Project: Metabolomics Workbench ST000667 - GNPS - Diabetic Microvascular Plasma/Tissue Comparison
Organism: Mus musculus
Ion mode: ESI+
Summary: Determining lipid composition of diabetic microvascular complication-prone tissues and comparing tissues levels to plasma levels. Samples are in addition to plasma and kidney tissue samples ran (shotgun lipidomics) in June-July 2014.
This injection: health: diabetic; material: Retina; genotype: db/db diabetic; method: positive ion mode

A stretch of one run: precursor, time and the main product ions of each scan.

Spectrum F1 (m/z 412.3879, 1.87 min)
Peak m/z | Abund %
59.0622 | 49
99.0837 | 4
100.1161 | 4
217.0192 | 29
218.0225 | 45
232.9857 | 6
274.9301 | 4
293.0077 | 13
311.0126 | 4
412.3931 | 100

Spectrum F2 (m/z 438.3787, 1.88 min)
Peak m/z | Abund %
59.0613 | 4
89.0630 | 11
133.0880 | 20
149.0259 | 16
151.0983 | 4
177.1113 | 6
195.0341 | 5
239.1476 | 100
256.9655 | 6
403.3134 | 14
421.2555 | 5
421.3492 | 87
438.3822 | 90

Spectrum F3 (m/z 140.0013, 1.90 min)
Peak m/z | Abund %
56.9650 | 8
98.9763 | 100
116.9916 | 11

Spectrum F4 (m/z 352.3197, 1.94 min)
Peak m/z | Abund %
57.0721 | 8
67.0564 | 4
69.0733 | 4
71.0872 | 9
81.0160 | 4
81.0703 | 8
81.0738 | 8
93.0719 | 6
95.0868 | 15
98.9758 | 5
107.0853 | 5
109.1017 | 8
123.1170 | 33
127.1163 | 5
128.1445 | 15
131.0883 | 5
133.0999 | 13
135.1131 | 5
135.1205 | 5
142.1584 | 23
151.1463 | 8
156.1758 | 4
177.1651 | 6
194.1160 | 11
195.1300 | 9
210.1850 | 9
212.1947 | 7
224.2019 | 17
226.2168 | 9
232.9796 | 7
250.9944 | 7
289.2871 | 11
293.0060 | 4
310.9917 | 16
317.2835 | 18
335.2963 | 100

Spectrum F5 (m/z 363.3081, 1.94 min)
Peak m/z | Abund %
98.9758 | 4
123.1185 | 19
177.1106 | 6
198.9753 | 12
208.0123 | 12
214.9284 | 25
251.0462 | 100
261.0006 | 14
303.2124 | 15

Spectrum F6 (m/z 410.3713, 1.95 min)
Peak m/z | Abund %
59.0641 | 26
69.0739 | 5
71.0903 | 6
115.0778 | 13
141.1589 | 4
149.0236 | 100
167.0408 | 13
177.1322 | 3
195.0340 | 7
261.1454 | 10
279.1588 | 11
303.0638 | 6
307.9678 | 6
374.2952 | 18
375.2399 | 26
375.2678 | 12
393.2259 | 25
410.3694 | 78

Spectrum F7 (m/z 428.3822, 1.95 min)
Peak m/z | Abund %
57.0721 | 2
59.0634 | 44
271.1583 | 3
307.9864 | 4
309.2639 | 2
309.2757 | 13
309.2935 | 2
368.1688 | 5
369.1348 | 3
411.3197 | 14
428.3764 | 100

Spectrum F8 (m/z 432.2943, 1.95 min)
Peak m/z | Abund %
67.0527 | 6
95.0873 | 6
111.0834 | 16
133.0817 | 4
147.1134 | 9
173.1359 | 20
175.1477 | 15
193.1589 | 61
195.0294 | 11
195.0418 | 13
226.1881 | 6
227.1879 | 11
228.1950 | 100
228.2133 | 17
237.0910 | 73
238.0834 | 47
244.1947 | 18
316.2078 | 20
415.2050 | 8

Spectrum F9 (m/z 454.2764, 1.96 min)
Peak m/z | Abund %
149.0244 | 6
206.1540 | 5
220.1699 | 10
248.1768 | 8
266.1771 | 20
395.4070 | 17
396.3997 | 3
437.1479 | 4
454.2769 | 100

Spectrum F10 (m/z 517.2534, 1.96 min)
Peak m/z | Abund %
104.1046 | 20
119.0856 | 25
184.0757 | 41
327.2763 | 18
393.0014 | 5
457.2805 | 16
457.3047 | 16
458.2932 | 47
492.3357 | 5
517.2599 | 100

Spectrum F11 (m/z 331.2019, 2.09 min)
Peak m/z | Abund %
91.0562 | 26
91.0686 | 7
92.0586 | 23
98.9851 | 3
116.9651 | 11
119.0843 | 23
149.0236 | 36
150.0274 | 36
194.1213 | 3
195.0773 | 3
204.9985 | 3
205.0832 | 7
206.0874 | 18
211.0265 | 4
237.1247 | 5
237.1387 | 5
238.1311 | 33
240.0772 | 3
273.0092 | 20
287.0062 | 7
296.1564 | 4
296.2220 | 7
314.1474 | 62
315.1756 | 4
316.1740 | 100
316.2066 | 4
331.2036 | 80

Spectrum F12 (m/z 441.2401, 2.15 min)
Peak m/z | Abund %
59.0614 | 1
172.9452 | 3
188.8967 | 1
190.9504 | 1
214.9189 | 1
214.9520 | 4
222.9647 | 2
232.8950 | 1
256.9658 | 1
258.9694 | 1
260.9706 | 2
275.0124 | 1
276.9346 | 1
276.9907 | 1
278.9740 | 1
292.9983 | 1
298.9512 | 3
298.9679 | 1
300.9897 | 2
318.9264 | 2
319.0009 | 3
320.9431 | 2
320.9633 | 1
320.9849 | 1
321.2023 | 1
336.9633 | 2
338.9643 | 1
338.9958 | 2
367.1939 | 11
380.9005 | 2
380.9553 | 11
381.0107 | 2
381.2312 | 1
398.9557 | 1
420.9648 | 3
441.2383 | 100

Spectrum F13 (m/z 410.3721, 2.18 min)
Peak m/z | Abund %
59.0631 | 53
149.0233 | 18
279.1623 | 3
393.2238 | 7
410.3727 | 100

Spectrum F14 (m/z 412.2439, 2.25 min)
Peak m/z | Abund %
59.0625 | 22
217.0181 | 87
218.0208 | 100
295.1887 | 4
310.1673 | 10
311.1724 | 31
328.1824 | 4
329.1854 | 10
352.2045 | 8
352.2316 | 4
371.2191 | 25
377.3067 | 4
389.2264 | 3
395.1751 | 10

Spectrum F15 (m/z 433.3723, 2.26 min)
Peak m/z | Abund %
109.1029 | 2
116.9665 | 2
119.0847 | 1
123.1183 | 11
195.0358 | 18
217.0122 | 2
232.9788 | 1
238.9971 | 10
239.0899 | 5
310.1718 | 7
313.2044 | 2
315.1612 | 1
317.0632 | 1
328.1857 | 2
351.2212 | 5
355.9669 | 3
360.2865 | 30
372.9943 | 11
373.2238 | 6
377.0919 | 2
391.1854 | 4
392.1710 | 41
398.2997 | 3
410.1739 | 2
410.1902 | 3
410.2139 | 2
416.3307 | 5
433.3774 | 100

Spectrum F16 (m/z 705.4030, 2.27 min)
Peak m/z | Abund %
59.0631 | 5
80.9533 | 2
391.1588 | 5
448.1031 | 3
448.9907 | 8
449.0221 | 5
603.3762 | 3
645.3102 | 3
664.3495 | 6
664.3743 | 12
664.4103 | 19
687.1629 | 5
688.4510 | 11
705.4069 | 100

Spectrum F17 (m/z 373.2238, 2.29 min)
Peak m/z | Abund %
172.9925 | 4
276.9641 | 3
295.1949 | 100
295.2241 | 3
313.2024 | 34
338.3171 | 3
355.2120 | 11
373.2243 | 19

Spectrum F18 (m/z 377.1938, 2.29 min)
Peak m/z | Abund %
59.0636 | 2
116.9679 | 1
123.1197 | 5
195.0413 | 2
256.9651 | 7
274.9631 | 1
275.0064 | 2
278.9017 | 1
292.9859 | 2
295.1964 | 9
299.1866 | 5
304.9006 | 4
304.9203 | 2
313.1992 | 4
317.1866 | 28
319.1659 | 2
331.2071 | 3
340.7734 | 5
377.1971 | 100

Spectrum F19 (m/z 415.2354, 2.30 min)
Peak m/z | Abund %
295.1931 | 100
313.2035 | 44
331.2206 | 4
355.2135 | 23
373.2257 | 9

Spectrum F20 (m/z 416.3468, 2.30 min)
Peak m/z | Abund %
59.0634 | 22
295.1923 | 24
296.1970 | 100
313.2019 | 12
314.2077 | 40
331.2148 | 3
355.2137 | 5
356.2211 | 24
373.2267 | 3
374.2355 | 9
399.2523 | 7
416.3432 | 26

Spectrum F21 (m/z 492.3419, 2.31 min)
Peak m/z | Abund %
86.0997 | 2
109.1021 | 1
125.0022 | 1
163.0164 | 1
166.0605 | 1
181.0302 | 1
195.0345 | 1
235.0778 | 1
236.0848 | 1
251.0464 | 3
297.2767 | 1
307.1099 | 6
363.1731 | 15
419.2369 | 9
433.2655 | 6
434.2679 | 2
475.2958 | 17
490.7522 | 1
492.3441 | 100

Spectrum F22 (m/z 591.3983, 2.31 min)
Peak m/z | Abund %
59.0640 | 10
531.2469 | 4
533.3519 | 100
591.4034 | 47

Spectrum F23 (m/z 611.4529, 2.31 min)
Peak m/z | Abund %
295.1945 | 100
313.2049 | 40
331.2149 | 6
355.2174 | 13
373.2263 | 4
426.3268 | 4
551.4310 | 81
569.4454 | 10
611.4523 | 16

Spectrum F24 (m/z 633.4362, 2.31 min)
Peak m/z | Abund %
377.1962 | 19
395.2090 | 11
453.1803 | 7
471.1899 | 9
495.1500 | 3
573.4117 | 100
591.4242 | 30
592.4222 | 4
595.1183 | 3

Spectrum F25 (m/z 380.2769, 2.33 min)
Peak m/z | Abund %
57.0793 | 2
81.0207 | 14
89.0632 | 9
94.0265 | 7
133.0838 | 7
149.0176 | 4
149.0279 | 4
150.0246 | 2
164.1019 | 2
175.1548 | 6
178.1212 | 8
192.1381 | 8
193.1436 | 27
194.1530 | 4
195.1193 | 24
208.1259 | 4
221.1695 | 9
222.1480 | 48
238.1351 | 20
251.0508 | 29
270.2314 | 20
279.2176 | 11
288.2387 | 10
320.2102 | 3
334.2819 | 8
363.2065 | 3
363.2348 | 12
363.3074 | 6
378.2616 | 6
380.2767 | 100

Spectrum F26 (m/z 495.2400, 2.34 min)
Peak m/z | Abund %
217.0167 | 28
239.0002 | 100
295.2049 | 6
301.0760 | 32
301.2075 | 6
301.2234 | 3
377.1863 | 18
393.1643 | 27
411.1711 | 4
435.2203 | 6
435.2389 | 8
436.2273 | 4
495.2365 | 30

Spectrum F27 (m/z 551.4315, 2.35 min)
Peak m/z | Abund %
184.0699 | 4
295.1944 | 100
313.2037 | 47
313.2261 | 5
357.3028 | 6
393.1814 | 4
431.1635 | 6
473.1023 | 14
491.1945 | 8
491.2234 | 18
551.4246 | 36

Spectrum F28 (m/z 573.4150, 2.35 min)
Peak m/z | Abund %
116.9685 | 6
195.0369 | 28
217.0166 | 3
256.9665 | 5
317.1859 | 16
379.2737 | 8
453.1835 | 100
469.1411 | 3
471.1928 | 56
480.0481 | 4
513.2117 | 32
573.4097 | 96

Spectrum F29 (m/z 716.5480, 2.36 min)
Peak m/z | Abund %
89.0599 | 1
133.0923 | 1
177.1098 | 2
241.2425 | 1
285.2776 | 2
329.2978 | 1
353.2260 | 1
460.1975 | 3
503.2967 | 2
596.1921 | 2
654.3815 | 1
655.4186 | 1
655.4878 | 1
656.2179 | 2
656.4161 | 13
656.4673 | 1
699.5207 | 11
716.5476 | 100

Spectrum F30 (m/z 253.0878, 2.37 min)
Peak m/z | Abund %
59.0632 | 42
116.9688 | 71
134.9778 | 7
195.0356 | 100
253.0895 | 11
